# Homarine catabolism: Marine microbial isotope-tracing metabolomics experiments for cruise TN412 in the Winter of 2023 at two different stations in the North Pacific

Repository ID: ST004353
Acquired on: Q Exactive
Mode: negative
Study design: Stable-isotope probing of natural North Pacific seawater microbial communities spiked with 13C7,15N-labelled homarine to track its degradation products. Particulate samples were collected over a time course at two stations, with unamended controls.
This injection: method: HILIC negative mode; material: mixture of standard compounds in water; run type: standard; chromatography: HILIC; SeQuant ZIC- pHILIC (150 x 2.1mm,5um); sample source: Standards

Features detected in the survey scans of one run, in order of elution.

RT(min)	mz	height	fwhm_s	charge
21.09	94.979	5.1e5	80	-
21.10	61.001	3.3e5	8	-
21.12	61.027	7.4e4	15	-
21.14	61.005	6.0e4	12	-
21.14	107.037	4.7e4	11	-
21.15	136.051	3.6e5	19	-
21.15	184.062	4.8e4	7	-
21.15	157.011	4.4e4	42	-
21.17	262.902	5.0e4	9	-
21.18	104.024	6.0e4	8	-
21.18	151.062	4.8e4	14	-
21.20	187.930	4.8e4	16	-
21.23	214.081	1.2e5	12	-
21.23	166.952	5.8e4	26	-
21.24	185.083	6.2e4	8	-
21.24	95.060	4.8e4	18	-
21.24	188.954	4.8e4	7	-
21.28	174.078	4.9e4	7	-
21.28	159.030	4.4e4	20	-
21.31	141.001	7.7e4	78	-
21.31	214.933	5.1e4	28	-
21.31	228.933	4.4e4	6	-
21.37	71.013	5.3e4	25	-
21.38	171.138	5.1e4	40	-
21.40	122.035	4.8e5	11	-
21.40	90.009	3.4e5	4	-
21.40	147.067	2.1e5	9	-
21.40	116.024	1.8e5	4	-
21.40	172.062	1.4e5	4	-
21.40	89.013	1.2e5	5	-
21.40	109.941	1.2e5	51	-
21.40	190.073	1.2e5	7	-
21.40	61.998	1.1e5	167	-
21.40	201.078	9.6e4	6	-
21.40	191.057	8.9e4	8	-
21.40	142.040	8.7e4	6	-
21.40	191.093	7.1e4	7	-
21.40	205.073	6.9e4	7	-
21.40	203.094	6.8e4	6	-
21.40	147.055	6.8e4	6	-
21.40	158.072	5.9e4	11	-
21.40	149.035	5.8e4	8	-
21.40	200.094	5.8e4	29	-
21.40	241.923	5.6e4	23	-
21.40	203.057	4.6e4	8	-
21.41	176.046	5.4e4	8	-
21.41	95.979	4.9e4	11	-
21.41	129.055	4.4e4	28	-
21.45	133.984	1.9e5	78	-
21.46	61.027	5.4e4	18	-
21.49	115.075	1.8e5	70	-
21.52	139.937	4.5e4	17	-
21.57	132.056	5.0e5	9	-
21.60	116.927	4.7e5	10	-
21.60	121.028	1.3e5	35	-
21.62	184.937	1.1e5	104	-
21.62	158.035	5.7e4	8	-
21.62	187.930	5.0e4	13	-
21.62	87.019	4.7e4	12	-
21.66	110.035	5.1e5	8	-
21.66	150.066	4.3e5	6	-
21.66	108.019	4.3e5	5	-
21.66	76.987	4.3e5	3	-
21.66	90.009	4.1e5	6	-
21.66	125.035	3.9e5	4	-
21.66	121.040	3.9e5	6	-
21.66	93.008	3.8e5	6	-
21.66	97.040	3.2e5	6	-
21.66	138.066	3.1e5	4	-
21.66	111.019	2.9e5	5	-
21.66	69.008	2.6e5	6	-
21.66	152.046	2.3e5	4	-
21.66	161.046	2.3e5	6	-
21.66	113.035	2.2e5	4	-
21.66	116.024	2.2e5	4	-
21.66	96.008	2.1e5	6	-
21.66	186.078	2.1e5	6	-
21.66	172.062	1.9e5	4	-
21.66	135.055	1.8e5	4	-
21.66	94.029	1.7e5	4	-
21.66	166.061	1.7e5	5	-
21.66	120.019	1.7e5	6	-
21.66	98.035	1.7e5	4	-
21.66	138.030	1.7e5	5	-
21.66	164.046	1.6e5	6	-
21.66	84.019	1.5e5	5	-
21.66	178.062	1.4e5	4	-
21.66	135.030	1.3e5	6	-
21.66	84.027	1.3e5	4	-
21.66	137.046	1.3e5	6	-
21.66	112.039	1.2e5	6	-
21.66	201.078	1.1e5	4	-
21.66	154.061	1.1e5	6	-
21.66	73.016	7.8e4	7	-
21.66	126.030	7.2e4	4	-
21.66	204.089	6.9e4	42	-
21.66	200.057	6.7e4	10	-
21.66	115.050	6.1e4	22	-
21.66	169.051	5.9e4	8	-
21.66	96.044	4.4e4	26	-
21.69	137.940	2.4e5	136	-
21.71	186.933	5.5e4	66	-
21.71	111.936	4.6e4	46	-
21.74	184.007	6.7e4	44	-
21.74	210.078	6.0e4	25	-
21.74	203.093	5.8e4	26	-
21.74	95.979	5.3e4	5	-
21.75	261.913	5.3e4	32	-
21.77	137.046	1.2e5	5	-
21.77	162.078	9.2e4	4	-
21.77	159.030	7.1e4	23	-
21.77	123.030	6.7e4	9	-
21.77	176.082	6.3e4	21	-
21.77	174.078	6.3e4	37	-
21.77	126.030	6.0e4	14	-
21.77	160.070	5.8e4	5	-
21.77	162.030	5.3e4	10	-
21.77	108.044	5.0e4	26	-
21.77	87.019	5.0e4	22	-
21.77	217.073	4.9e4	12	-
21.86	180.077	6.9e4	8	-
21.86	172.051	5.8e4	21	-
21.86	211.073	4.8e4	14	-
21.88	108.019	4.2e5	5	-
21.88	124.051	4.2e5	8	-
21.88	121.040	4.0e5	7	-
21.88	98.024	3.8e5	8	-
21.88	97.040	3.8e5	6	-
21.88	111.019	3.7e5	5	-
21.88	99.019	3.5e5	5	-
21.88	69.008	3.5e5	4	-
21.88	133.051	3.4e5	17	-
21.88	113.035	3.3e5	4	-
21.88	93.008	3.3e5	10	-
21.88	111.055	3.2e5	6	-
21.88	149.046	3.0e5	7	-
21.88	138.066	2.8e5	6	-
21.88	137.035	2.7e5	7	-
21.88	140.046	2.6e5	4	-
21.88	152.046	2.5e5	6	-
21.88	96.008	2.5e5	4	-
21.88	177.078	2.2e5	7	-
21.88	164.046	2.1e5	5	-
21.88	67.029	2.1e5	6	-
21.88	186.078	2.0e5	9	-
21.88	84.019	1.9e5	6	-
21.88	114.019	1.9e5	7	-
21.88	108.056	1.9e5	6	-
21.88	187.062	1.8e5	11	-
21.88	139.050	1.7e5	6	-
21.88	94.003	1.7e5	4	-
21.88	150.030	1.7e5	6	-
21.88	96.056	1.7e5	8	-
21.88	76.987	1.6e5	13	-
21.88	166.061	1.6e5	6	-
21.88	76.003	1.6e5	5	-
21.88	123.019	1.6e5	11	-
21.88	138.030	1.6e5	6	-
21.88	127.050	1.4e5	5	-
21.88	135.055	1.4e5	15	-
21.88	84.008	1.4e5	4	-
21.88	198.078	1.3e5	7	-
21.88	104.024	1.2e5	5	-
21.88	85.003	1.2e5	4	-
21.88	79.029	1.2e5	4	-
21.88	193.073	1.1e5	7	-
21.88	201.078	9.8e4	7	-
21.88	156.041	9.4e4	4	-
21.88	129.030	9.3e4	6	-
21.88	179.057	9.1e4	11	-
21.88	165.077	8.8e4	8	-
21.88	101.035	8.6e4	6	-
21.88	146.054	8.4e4	7	-
21.88	116.034	8.4e4	8	-
21.88	141.030	8.3e4	6	-
21.88	158.046	7.8e4	9	-
21.88	141.066	7.8e4	5	-
21.88	153.030	7.7e4	6	-
21.88	97.003	7.2e4	4	-
21.88	85.040	7.2e4	8	-
21.88	168.041	7.1e4	7	-
21.88	149.035	7.0e4	10	-
21.88	167.057	6.9e4	11	-
21.88	115.014	6.8e4	25	-
21.88	160.062	6.8e4	15	-
21.88	182.056	6.4e4	18	-
21.88	71.013	6.0e4	30	-
21.88	149.054	5.7e4	17	-
21.88	137.071	5.4e4	8	-
21.88	176.057	5.3e4	6	-
21.88	164.057	5.0e4	4	-
21.88	212.018	5.0e4	48	-
21.88	207.088	5.0e4	7	-
21.88	128.034	4.9e4	34	-
21.88	229.084	4.4e4	13	-
21.88	125.071	4.4e4	7	-
21.89	116.927	4.7e5	14	-
21.89	175.062	3.4e5	7	1
21.89	119.024	2.2e5	7	-
21.89	161.046	1.6e5	10	-
